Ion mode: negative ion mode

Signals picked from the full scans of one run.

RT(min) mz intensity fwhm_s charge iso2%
8.98 103.919 1.4e1 3 - -
8.98 117.934 1.3e1 4 - -
8.98 100.934 1.3e1 4 - -
8.98 122.893 1.0e1 7 - -
9.01 159.870 1.8e1 4 - -
9.01 143.863 9.1e0 4 - -
9.02 125.873 3.1e1 9 - -
9.02 114.936 1.0e1 4 - -
9.02 141.870 1.0e1 3 - -
9.04 145.934 1.4e1 8 - -
9.05 118.993 6.7e0 6 - -
9.05 187.854 6.1e0 4 - -
9.06 174.832 2.7e1 5 - -
9.07 531.080 3.6e1 3 - -
9.07 162.984 7.4e0 3 - -
9.07 127.870 3.4e1 13 - -
9.07 102.948 2.4e1 15 - -
9.07 100.930 1.7e1 5 - -
9.07 157.864 7.7e0 6 - -
9.10 170.833 5.2e1 34 - -
9.11 522.060 7.1e0 3 - -
9.12 174.825 2.5e1 3 - -
9.12 145.930 1.5e1 9 - -
9.12 146.937 1.2e1 7 - -
9.13 172.833 4.2e1 8 - -
9.13 103.915 6.1e0 6 - -
9.14 172.829 4.9e1 20 - -
9.14 177.848 7.1e0 6 - -
9.14 206.969 6.1e0 4 - -
9.15 197.806 5.2e1 9 - -
9.15 556.025 7.1e0 9 - -
9.16 195.811 3.6e1 44 - -
9.16 127.874 2.6e1 5 - -
9.16 207.834 9.9e0 7 - -
9.17 531.095 2.8e1 4 - -
9.17 118.989 1.0e1 2 - -
9.17 314.739 7.1e0 4 - -
9.17 328.756 6.1e0 4 - -
9.18 117.928 1.7e1 18 - -
9.18 100.929 1.5e1 5 - -
